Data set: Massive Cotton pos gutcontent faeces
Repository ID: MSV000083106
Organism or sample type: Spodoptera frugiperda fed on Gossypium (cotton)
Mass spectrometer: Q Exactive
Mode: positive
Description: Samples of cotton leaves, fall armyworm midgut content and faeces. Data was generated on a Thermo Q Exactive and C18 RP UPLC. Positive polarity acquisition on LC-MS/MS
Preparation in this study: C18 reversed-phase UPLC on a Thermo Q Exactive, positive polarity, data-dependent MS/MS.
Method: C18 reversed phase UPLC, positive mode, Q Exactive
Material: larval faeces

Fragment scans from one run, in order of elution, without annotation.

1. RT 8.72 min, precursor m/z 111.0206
  (56.965 3)
  (60.045 3)
  (69.994 2)
  (79.000 29)
  (79.018 6)
  (88.005 100)
  (97.010 9)

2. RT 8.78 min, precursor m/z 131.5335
  (79.000 15)
  (79.018 8)
  (88.005 100)
  (97.010 15)
  (99.004 6)
  (100.014 4)
  (111.021 2)
  (115.965 13)
  (116.972 3)
  (122.019 15)

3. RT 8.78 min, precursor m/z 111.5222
  (56.965 6)
  (60.045 4)
  (79.000 21)
  (79.018 5)
  (79.997 17)
  (88.005 100)
  (89.002 66)
  (97.010 12)
  (98.008 10)

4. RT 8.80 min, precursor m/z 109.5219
  (67.055 2)
  (74.998 2)
  (77.002 4)
  (77.999 86)
  (86.007 4)
  (87.005 100)

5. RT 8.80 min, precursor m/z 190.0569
  (82.014 7)
  (100.025 7)
  (110.009 32)
  (128.019 100)
  (146.030 9)
  (149.054 8)
  (151.035 9)
  (164.047 21)
  (169.035 8)
  (177.018 16)

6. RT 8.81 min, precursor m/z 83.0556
  (51.807 22)
  (56.050 100)
  (62.771 24)
  (69.118 19)
  (78.857 20)
  (79.400 27)
  (81.383 20)

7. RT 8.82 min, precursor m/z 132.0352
  (79.000 15)
  (79.997 10)
  (88.005 100)
  (89.002 60)
  (97.010 13)
  (98.008 14)
  (99.004 12)
  (115.964 11)
  (117.960 8)
  (122.019 28)

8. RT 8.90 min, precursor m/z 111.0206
  (56.966 3)
  (60.045 3)
  (79.000 19)
  (79.019 5)
  (88.005 100)
  (97.010 10)

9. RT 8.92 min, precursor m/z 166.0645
  (84.012 39)
  (102.022 100)
  (120.020 6)
  (120.033 29)
  (120.045 23)
  (125.038 14)
  (142.967 72)
  (142.978 12)
  (148.019 15)
  (148.040 19)

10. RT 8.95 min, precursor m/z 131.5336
  (78.999 12)
  (79.018 8)
  (88.005 100)
  (97.010 13)
  (99.004 4)
  (100.014 4)
  (111.021 6)
  (115.964 11)
  (116.972 3)
  (122.020 13)

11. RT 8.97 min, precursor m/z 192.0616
  (82.014 8)
  (86.993 4)
  (100.025 6)
  (110.009 33)
  (123.965 5)
  (128.019 100)
  (133.101 3)
  (146.030 12)
  (151.035 10)
  (169.035 7)

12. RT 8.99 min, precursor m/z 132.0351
  (79.000 18)
  (88.005 100)
  (89.003 72)
  (97.010 14)
  (98.008 10)
  (99.004 14)
  (111.021 10)
  (115.964 17)
  (117.960 8)
  (122.019 29)

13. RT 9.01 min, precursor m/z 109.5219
  (65.993 2)
  (67.055 3)
  (74.998 4)
  (77.002 3)
  (77.999 78)
  (86.007 2)
  (87.005 100)
  (89.009 3)

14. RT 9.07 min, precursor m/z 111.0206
  (56.965 4)
  (79.000 22)
  (79.018 3)
  (88.005 100)
  (97.010 9)

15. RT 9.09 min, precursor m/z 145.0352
  (62.930 4)
  (97.008 2)
  (103.956 4)
  (104.009 8)
  (117.070 2)
  (121.966 26)
  (122.020 100)
  (145.035 7)

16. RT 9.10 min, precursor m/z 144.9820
  (60.987 2)
  (62.930 3)
  (103.956 4)
  (104.009 7)
  (121.966 34)
  (122.020 100)
  (144.982 3)

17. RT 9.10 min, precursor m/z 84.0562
  (56.050 36)
  (68.090 5)
  (84.056 100)

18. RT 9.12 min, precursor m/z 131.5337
  (79.000 11)
  (79.019 9)
  (88.005 100)
  (97.010 16)
  (99.004 4)
  (111.021 7)
  (115.964 11)
  (116.973 2)
  (122.020 12)

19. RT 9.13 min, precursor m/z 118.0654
  (59.074 21)
  (76.934 42)
  (95.049 37)
  (99.078 15)
  (118.065 100)

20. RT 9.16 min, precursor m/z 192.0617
  (82.014 7)
  (100.025 6)
  (110.009 31)
  (123.964 5)
  (128.020 100)
  (146.030 12)
  (151.036 8)
  (164.115 6)
  (169.034 7)
  (174.100 9)

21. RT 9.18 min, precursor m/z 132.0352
  (78.999 13)
  (79.018 11)
  (79.997 10)
  (88.005 100)
  (89.002 70)
  (97.010 17)
  (98.008 13)
  (99.004 8)
  (115.964 12)
  (122.019 24)

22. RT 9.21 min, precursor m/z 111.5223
  (56.965 8)
  (76.968 3)
  (79.000 29)
  (79.019 7)
  (79.997 20)
  (82.103 3)
  (88.005 100)
  (89.003 64)
  (97.010 12)
  (98.008 9)

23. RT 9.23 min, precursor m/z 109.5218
  (67.055 3)
  (74.998 3)
  (77.002 2)
  (77.999 76)
  (86.007 3)
  (87.005 100)
  (89.009 4)
  (96.010 2)

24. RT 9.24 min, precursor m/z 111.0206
  (56.965 3)
  (60.045 2)
  (79.000 19)
  (79.019 5)
  (88.005 100)
  (97.010 10)

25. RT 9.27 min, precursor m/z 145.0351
  (62.930 4)
  (103.956 4)
  (104.009 8)
  (121.966 36)
  (122.019 100)
  (145.035 7)

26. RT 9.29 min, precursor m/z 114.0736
  (62.025 36)
  (71.030 100)
  (72.938 18)
  (73.047 28)
  (81.996 13)
  (90.948 9)
  (91.001 45)
  (91.058 30)
  (96.081 9)
  (100.006 10)

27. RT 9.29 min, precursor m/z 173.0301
  (99.004 5)
  (104.009 7)
  (109.101 3)
  (122.019 37)
  (130.966 3)
  (131.086 2)
  (132.004 35)
  (148.977 3)
  (150.014 100)
  (173.030 6)

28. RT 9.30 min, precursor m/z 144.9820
  (62.930 4)
  (103.956 5)
  (104.009 8)
  (117.070 3)
  (121.966 31)
  (122.019 100)
  (144.982 3)

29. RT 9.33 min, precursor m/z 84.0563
  (51.067 5)
  (56.050 35)
  (84.056 100)

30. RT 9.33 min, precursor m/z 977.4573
  (201.037 3)
  (347.096 2)
  (363.089 4)
  (365.107 2)
  (491.300 2)
  (635.343 2)
  (651.335 17)
  (653.351 50)
  (669.348 2)
  (977.456 100)

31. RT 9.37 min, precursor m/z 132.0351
  (78.999 15)
  (88.005 100)
  (89.002 60)
  (97.010 17)
  (98.008 11)
  (100.014 8)
  (112.018 9)
  (115.964 10)
  (117.960 9)
  (122.020 23)

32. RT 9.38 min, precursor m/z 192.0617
  (82.014 8)
  (86.993 4)
  (100.025 8)
  (110.009 31)
  (123.965 7)
  (128.019 100)
  (146.030 12)
  (151.035 11)
  (168.940 4)
  (169.035 5)

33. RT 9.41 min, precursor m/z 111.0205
  (56.965 3)
  (79.000 26)
  (79.019 5)
  (88.005 100)
  (97.010 11)

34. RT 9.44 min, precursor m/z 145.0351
  (62.930 3)
  (97.008 3)
  (103.956 4)
  (104.009 5)
  (121.966 42)
  (122.020 100)
  (145.035 6)

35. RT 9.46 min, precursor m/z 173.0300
  (89.940 3)
  (99.004 4)
  (104.009 7)
  (122.019 33)
  (130.967 3)
  (131.086 3)
  (132.004 36)
  (148.977 4)
  (150.014 100)
  (173.030 7)

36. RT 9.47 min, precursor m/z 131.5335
  (78.999 12)
  (79.018 6)
  (88.005 100)
  (97.010 13)
  (99.004 2)
  (100.014 3)
  (111.020 5)
  (115.965 11)
  (116.972 3)
  (122.020 7)

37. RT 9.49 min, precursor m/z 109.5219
  (67.055 4)
  (74.998 5)
  (77.002 3)
  (77.999 75)
  (86.007 2)
  (87.005 100)
  (89.009 3)

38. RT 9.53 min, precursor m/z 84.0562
  (56.050 29)
  (67.029 4)
  (75.106 5)
  (84.056 100)

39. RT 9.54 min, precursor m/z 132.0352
  (79.000 17)
  (79.018 7)
  (79.997 10)
  (88.005 100)
  (89.002 76)
  (97.010 15)
  (98.008 9)
  (99.004 10)
  (115.964 14)
  (122.019 20)

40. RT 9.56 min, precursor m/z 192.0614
  (82.014 7)
  (100.025 9)
  (110.009 35)
  (123.965 6)
  (128.019 100)
  (146.030 11)
  (146.060 12)
  (151.035 13)
  (169.035 5)
  (174.055 5)

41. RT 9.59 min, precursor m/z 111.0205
  (56.965 4)
  (60.045 3)
  (79.000 24)
  (79.018 4)
  (88.005 100)
  (97.010 11)

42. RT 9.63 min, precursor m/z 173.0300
  (99.004 4)
  (104.009 5)
  (122.019 40)
  (130.967 3)
  (131.086 5)
  (132.004 30)
  (148.977 4)
  (149.978 4)
  (150.014 100)
  (173.030 6)

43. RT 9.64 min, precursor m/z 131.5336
  (79.000 19)
  (79.018 8)
  (88.005 100)
  (97.010 7)
  (99.003 3)
  (100.014 4)
  (111.021 6)
  (115.964 13)
  (116.972 3)
  (122.019 10)

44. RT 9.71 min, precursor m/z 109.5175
  (56.965 4)
  (66.011 2)
  (72.901 3)
  (79.000 22)
  (79.018 6)
  (79.997 14)
  (88.005 100)
  (89.002 73)
  (97.010 12)
  (98.008 7)

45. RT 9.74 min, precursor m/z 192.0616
  (82.014 6)
  (96.995 3)
  (100.025 9)
  (110.009 27)
  (118.984 4)
  (123.964 7)
  (128.019 100)
  (146.030 13)
  (151.035 10)
  (169.034 7)

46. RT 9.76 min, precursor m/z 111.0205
  (56.965 2)
  (77.999 2)
  (79.000 20)
  (79.018 3)
  (88.005 100)
  (97.010 10)

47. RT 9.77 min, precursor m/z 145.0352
  (62.930 8)
  (93.037 2)
  (103.956 6)
  (104.009 7)
  (105.070 4)
  (117.070 3)
  (121.966 63)
  (122.019 100)
  (130.078 4)
  (145.035 6)

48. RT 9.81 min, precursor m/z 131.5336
  (78.999 14)
  (79.018 7)
  (88.005 100)
  (91.055 3)
  (97.010 14)
  (99.004 3)
  (100.014 4)
  (111.020 4)
  (115.964 14)
  (122.019 8)

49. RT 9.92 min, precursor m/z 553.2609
  (217.185 4)
  (307.381 2)
  (339.924 2)
  (347.095 28)
  (349.110 16)
  (402.177 2)
  (437.782 2)
  (522.782 2)
  (534.373 2)
  (553.262 100)

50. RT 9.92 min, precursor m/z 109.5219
  (65.993 3)
  (67.055 3)
  (74.998 5)
  (77.002 3)
  (77.999 73)
  (86.007 3)
  (87.005 100)
  (89.009 3)
  (96.010 3)
  (98.014 2)

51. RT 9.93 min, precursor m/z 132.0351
  (79.000 16)
  (79.997 10)
  (88.005 100)
  (89.002 83)
  (97.010 14)
  (98.008 16)
  (99.004 7)
  (115.964 17)
  (117.960 7)
  (122.019 21)

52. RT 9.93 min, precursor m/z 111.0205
  (70.013 2)
  (79.000 22)
  (79.019 5)
  (88.005 100)
  (97.010 10)

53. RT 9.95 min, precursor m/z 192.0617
  (82.014 7)
  (86.993 4)
  (100.025 9)
  (110.009 35)
  (123.964 6)
  (128.019 100)
  (146.030 13)
  (151.035 11)
  (166.987 4)
  (169.035 8)

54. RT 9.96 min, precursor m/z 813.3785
  (347.096 2)
  (487.267 37)
  (489.282 83)
  (505.277 3)
  (813.387 100)

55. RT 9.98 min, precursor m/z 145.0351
  (62.930 7)
  (75.027 2)
  (97.008 3)
  (103.956 7)
  (104.009 10)
  (121.966 51)
  (122.019 100)
  (140.030 2)
  (145.035 9)

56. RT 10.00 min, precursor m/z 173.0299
  (89.940 3)
  (99.004 4)
  (104.009 8)
  (122.019 42)
  (130.967 4)
  (132.004 36)
  (148.977 4)
  (149.977 3)
  (150.014 100)
  (173.030 7)

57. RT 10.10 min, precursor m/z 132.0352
  (79.000 15)
  (79.018 8)
  (79.997 10)
  (88.005 100)
  (89.003 88)
  (97.010 17)
  (98.008 13)
  (115.964 16)
  (117.960 9)
  (122.019 16)

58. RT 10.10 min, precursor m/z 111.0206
  (56.966 2)
  (77.999 2)
  (79.000 32)
  (79.018 5)
  (88.005 100)
  (97.010 6)

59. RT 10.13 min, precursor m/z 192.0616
  (82.014 5)
  (86.993 4)
  (96.996 5)
  (100.025 7)
  (110.009 28)
  (123.964 7)
  (128.019 100)
  (146.030 12)
  (151.035 11)
  (169.035 7)

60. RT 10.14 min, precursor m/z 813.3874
  (117.889 2)
  (390.806 2)
  (397.261 2)
  (454.554 2)
  (487.266 19)
  (489.282 52)
  (505.280 2)
  (667.591 2)
  (738.801 2)
  (813.387 100)

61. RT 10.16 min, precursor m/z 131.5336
  (78.999 19)
  (79.018 5)
  (88.005 100)
  (97.010 10)
  (100.014 3)
  (104.009 2)
  (111.021 5)
  (115.964 11)
  (116.972 4)
  (122.019 4)

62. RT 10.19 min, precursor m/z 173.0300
  (99.004 5)
  (104.009 8)
  (122.019 39)
  (128.951 3)
  (131.086 4)
  (132.004 40)
  (148.977 4)
  (149.978 3)
  (150.014 100)
  (173.030 10)

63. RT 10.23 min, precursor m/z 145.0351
  (60.987 3)
  (62.930 4)
  (93.037 2)
  (103.956 6)
  (104.009 7)
  (121.966 66)
  (122.020 100)
  (131.962 2)
  (145.035 9)

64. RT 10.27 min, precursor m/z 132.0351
  (79.000 15)
  (79.997 8)
  (88.005 100)
  (89.003 80)
  (97.010 18)
  (98.008 15)
  (100.014 8)
  (111.020 9)
  (115.964 13)
  (122.019 15)

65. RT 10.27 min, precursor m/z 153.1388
  (70.992 7)
  (79.997 23)
  (89.003 100)
  (98.008 16)
  (101.012 8)
  (112.018 31)
  (117.960 11)
  (130.017 12)
  (140.976 9)
  (153.139 62)

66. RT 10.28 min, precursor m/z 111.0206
  (56.965 3)
  (60.045 2)
  (79.000 31)
  (88.005 100)
  (97.010 9)

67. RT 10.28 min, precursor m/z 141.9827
  (53.963 5)
  (59.931 15)
  (60.897 6)
  (62.083 5)
  (66.078 6)
  (100.957 13)
  (118.968 100)
  (141.983 12)

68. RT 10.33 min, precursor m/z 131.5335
  (70.014 3)
  (79.000 20)
  (79.019 5)
  (88.005 100)
  (89.941 2)
  (97.010 11)
  (100.015 4)
  (111.021 3)
  (115.964 13)
  (122.020 4)

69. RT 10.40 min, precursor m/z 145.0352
  (62.930 9)
  (93.037 3)
  (103.956 8)
  (104.009 7)
  (105.070 3)
  (121.966 61)
  (122.019 100)
  (131.962 2)
  (140.029 2)
  (145.035 8)

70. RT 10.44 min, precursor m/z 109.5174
  (55.055 3)
  (56.965 3)
  (78.999 13)
  (79.018 3)
  (79.997 9)
  (88.005 100)
  (89.002 57)
  (97.010 15)
  (98.008 6)

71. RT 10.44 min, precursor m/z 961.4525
  (201.037 5)
  (347.094 2)
  (349.110 1)
  (363.089 9)
  (365.105 1)
  (635.340 24)
  (637.355 66)
  (961.461 100)

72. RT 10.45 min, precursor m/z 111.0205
  (55.055 4)
  (56.966 3)
  (60.045 2)
  (69.994 2)
  (79.000 28)
  (79.019 4)
  (83.050 4)
  (88.005 100)
  (97.010 10)

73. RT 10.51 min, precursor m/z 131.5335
  (72.990 2)
  (79.000 15)
  (79.019 4)
  (88.005 100)
  (91.055 3)
  (97.010 14)
  (100.014 2)
  (115.964 12)
  (116.972 3)
  (122.019 5)

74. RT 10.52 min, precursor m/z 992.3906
  (233.982 23)
  (234.990 14)
  (275.993 100)
  (277.000 88)
  (294.003 34)
  (337.021 16)
  (343.172 29)
  (456.056 41)
  (667.278 21)
  (726.291 34)

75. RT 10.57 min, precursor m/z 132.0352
  (78.999 11)
  (79.997 13)
  (88.005 100)
  (89.003 76)
  (97.010 14)
  (98.008 13)
  (112.018 5)
  (115.964 15)
  (117.960 9)
  (122.019 8)

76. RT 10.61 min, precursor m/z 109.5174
  (56.965 3)
  (79.000 19)
  (79.018 6)
  (79.997 11)
  (88.005 100)
  (89.003 61)
  (97.010 8)
  (98.008 9)

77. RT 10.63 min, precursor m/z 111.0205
  (79.000 25)
  (88.005 100)
  (97.010 7)

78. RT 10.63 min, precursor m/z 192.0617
  (82.014 8)
  (96.995 6)
  (100.025 10)
  (105.004 4)
  (110.009 33)
  (123.965 8)
  (128.019 100)
  (146.030 11)
  (151.035 11)
  (169.035 8)

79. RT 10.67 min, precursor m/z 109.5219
  (65.993 4)
  (67.055 4)
  (72.938 2)
  (74.998 6)
  (77.002 2)
  (77.999 82)
  (86.007 4)
  (87.005 100)
  (89.009 4)
  (90.948 2)

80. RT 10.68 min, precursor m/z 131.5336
  (79.000 19)
  (79.018 7)
  (88.005 100)
  (97.010 11)
  (111.021 4)
  (115.964 12)
  (116.972 4)
  (122.020 3)
  (129.035 2)

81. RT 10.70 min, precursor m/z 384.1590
  (72.938 8)
  (129.971 9)
  (212.049 21)
  (218.031 8)
  (238.065 20)
  (256.075 13)
  (257.047 12)
  (268.075 100)
  (275.057 19)
  (384.159 11)

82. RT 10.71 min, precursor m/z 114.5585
  (62.024 27)
  (69.070 11)
  (71.030 100)
  (80.035 6)
  (81.996 6)
  (82.995 9)
  (91.001 11)
  (91.058 8)
  (92.000 5)
  (97.065 4)

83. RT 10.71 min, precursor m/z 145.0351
  (62.930 8)
  (75.027 4)
  (92.890 3)
  (93.037 3)
  (103.956 12)
  (104.009 8)
  (105.070 3)
  (121.966 88)
  (122.020 100)
  (145.035 9)

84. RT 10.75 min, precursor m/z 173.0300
  (89.940 4)
  (99.004 5)
  (104.009 6)
  (122.019 38)
  (131.086 8)
  (132.004 35)
  (145.101 5)
  (148.977 6)
  (150.014 100)
  (173.030 8)

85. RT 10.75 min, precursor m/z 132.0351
  (79.000 13)
  (79.997 8)
  (88.005 100)
  (89.002 62)
  (97.010 15)
  (98.008 12)
  (100.014 7)
  (111.020 9)
  (115.964 12)
  (122.019 7)

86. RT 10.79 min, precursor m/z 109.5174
  (56.965 3)
  (60.045 2)
  (79.000 18)
  (79.018 5)
  (79.997 14)
  (88.005 100)
  (89.003 77)
  (91.006 2)
  (97.010 10)
  (98.008 10)

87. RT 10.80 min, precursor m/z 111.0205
  (79.000 32)
  (88.005 100)
  (93.002 2)
  (97.010 11)

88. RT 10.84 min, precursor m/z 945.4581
  (347.095 5)
  (349.111 4)
  (475.303 2)
  (619.345 15)
  (621.361 45)
  (637.355 1)
  (799.410 1)
  (945.466 100)

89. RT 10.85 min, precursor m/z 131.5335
  (79.000 22)
  (79.019 5)
  (88.005 100)
  (97.010 8)
  (111.021 7)
  (115.964 13)
  (121.900 2)
  (122.020 3)

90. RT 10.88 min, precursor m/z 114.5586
  (62.024 39)
  (69.070 25)
  (71.030 100)
  (73.047 11)
  (73.065 5)
  (81.996 8)
  (82.995 15)
  (91.001 16)
  (91.058 13)
  (92.000 6)

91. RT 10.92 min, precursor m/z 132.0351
  (79.000 15)
  (79.997 7)
  (88.005 100)
  (89.003 71)
  (97.010 11)
  (98.008 12)
  (100.014 8)
  (111.020 7)
  (112.018 8)
  (115.964 14)

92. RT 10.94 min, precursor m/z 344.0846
  (117.086 4)
  (166.946 13)
  (176.929 5)
  (183.913 5)
  (194.941 100)
  (212.951 39)
  (217.957 76)
  (235.968 11)
  (258.984 7)
  (265.018 6)

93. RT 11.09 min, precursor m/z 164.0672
  (81.071 2)
  (82.014 44)
  (100.025 100)
  (107.086 5)
  (108.089 6)
  (118.035 27)
  (122.105 3)
  (123.040 14)
  (136.120 3)
  (141.051 8)

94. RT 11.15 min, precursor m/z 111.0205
  (79.000 38)
  (88.005 100)
  (97.010 9)

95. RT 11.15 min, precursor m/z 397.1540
  (165.971 3)
  (236.049 7)
  (264.081 13)
  (290.096 4)
  (292.113 3)
  (302.095 5)
  (320.106 17)
  (336.103 6)
  (338.117 100)
  (360.146 3)

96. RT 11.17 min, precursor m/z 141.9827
  (59.931 14)
  (91.977 5)
  (118.968 100)
  (141.983 15)

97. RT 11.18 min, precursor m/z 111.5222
  (56.965 2)
  (60.045 3)
  (79.000 22)
  (79.997 9)
  (88.005 100)
  (89.002 62)
  (97.010 10)
  (98.008 10)

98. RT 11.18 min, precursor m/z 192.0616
  (82.014 5)
  (86.993 5)
  (96.996 4)
  (100.025 7)
  (110.009 31)
  (123.965 6)
  (128.019 100)
  (146.030 10)
  (151.035 12)
  (169.034 4)

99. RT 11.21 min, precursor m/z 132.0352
  (78.999 13)
  (79.997 8)
  (88.005 100)
  (89.002 78)
  (97.010 18)
  (98.008 12)
  (100.014 7)
  (111.021 7)
  (112.018 8)
  (115.964 12)

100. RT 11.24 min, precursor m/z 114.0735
  (62.024 49)
  (71.030 100)
  (72.938 10)
  (73.047 19)
  (80.035 6)
  (81.996 21)
  (91.001 48)
  (91.058 16)
  (94.045 6)
  (96.081 7)

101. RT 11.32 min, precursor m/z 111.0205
  (60.045 2)
  (79.000 33)
  (88.005 100)
  (97.010 7)

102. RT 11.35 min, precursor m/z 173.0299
  (89.940 6)
  (104.009 8)
  (122.019 37)
  (128.951 6)
  (130.966 9)
  (132.004 32)
  (148.977 9)
  (149.980 6)
  (150.014 100)
  (173.030 11)

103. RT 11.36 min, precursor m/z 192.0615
  (68.983 4)
  (82.014 7)
  (86.993 4)
  (100.025 6)
  (110.009 33)
  (123.965 6)
  (128.019 100)
  (146.030 11)
  (151.035 16)
  (169.034 5)

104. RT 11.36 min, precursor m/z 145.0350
  (62.930 14)
  (93.037 3)
  (95.941 3)
  (103.956 12)
  (104.009 5)
  (121.966 100)
  (122.019 52)
  (125.099 2)
  (131.962 3)
  (145.035 5)

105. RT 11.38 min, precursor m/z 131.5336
  (69.994 3)
  (79.000 23)
  (79.018 8)
  (88.005 100)
  (91.009 3)
  (97.010 14)
  (111.021 5)
  (115.964 17)
  (116.972 2)
  (122.019 3)

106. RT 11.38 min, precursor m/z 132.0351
  (79.000 19)
  (79.997 10)
  (88.005 100)
  (89.002 65)
  (97.010 13)
  (98.008 12)
  (100.014 9)
  (111.021 8)
  (115.964 14)
  (117.960 9)

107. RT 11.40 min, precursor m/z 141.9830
  (59.931 9)
  (70.060 4)
  (97.014 5)
  (99.968 4)
  (100.957 13)
  (118.968 100)
  (141.984 13)

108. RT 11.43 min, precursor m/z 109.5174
  (56.965 2)
  (60.045 2)
  (79.000 18)
  (79.018 3)
  (79.997 11)
  (80.035 2)
  (88.005 100)
  (89.003 63)
  (97.010 14)
  (98.008 8)

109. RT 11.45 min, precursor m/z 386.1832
  (185.011 12)
  (189.006 11)
  (215.058 26)
  (271.083 26)
  (325.131 11)
  (327.184 11)
  (341.126 39)
  (343.141 100)
  (345.157 46)
  (384.167 12)

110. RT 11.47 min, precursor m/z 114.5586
  (62.024 56)
  (65.938 4)
  (71.030 100)
  (73.047 5)
  (74.033 5)
  (82.995 21)
  (83.038 7)
  (91.001 13)
  (92.000 12)
  (97.065 5)

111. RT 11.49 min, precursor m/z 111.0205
  (56.965 2)
  (77.999 3)
  (79.000 32)
  (79.018 4)
  (81.009 2)
  (88.005 100)
  (93.003 3)
  (97.010 6)

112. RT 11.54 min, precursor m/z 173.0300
  (104.009 8)
  (122.020 36)
  (128.951 7)
  (130.966 6)
  (131.086 5)
  (132.004 39)
  (148.977 12)
  (149.980 6)
  (150.014 100)
  (173.030 9)

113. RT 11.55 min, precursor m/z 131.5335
  (79.000 25)
  (79.018 7)
  (88.005 100)
  (97.010 9)
  (110.985 2)
  (111.020 6)
  (115.964 14)

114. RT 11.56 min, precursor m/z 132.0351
  (78.999 13)
  (79.997 8)
  (88.005 100)
  (89.003 63)
  (97.010 15)
  (98.008 12)
  (100.014 7)
  (111.021 9)
  (115.964 14)
  (117.960 8)

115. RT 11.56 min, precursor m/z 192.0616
  (82.014 9)
  (96.996 5)
  (100.025 9)
  (110.009 31)
  (118.984 4)
  (119.049 17)
  (123.964 8)
  (128.019 100)
  (146.030 11)
  (151.035 18)

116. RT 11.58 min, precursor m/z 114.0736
  (62.024 46)
  (71.030 100)
  (72.938 9)
  (73.047 15)
  (80.035 4)
  (81.996 26)
  (91.001 40)
  (91.058 17)
  (96.081 8)
  (108.060 4)

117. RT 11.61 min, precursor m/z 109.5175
  (56.965 3)
  (57.936 2)
  (79.000 24)
  (79.018 4)
  (79.997 14)
  (80.035 2)
  (88.005 100)
  (89.002 65)
  (97.010 12)
  (98.008 9)

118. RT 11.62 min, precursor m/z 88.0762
  (60.045 100)
  (70.066 21)
  (71.013 3)
  (71.050 3)
  (88.076 18)
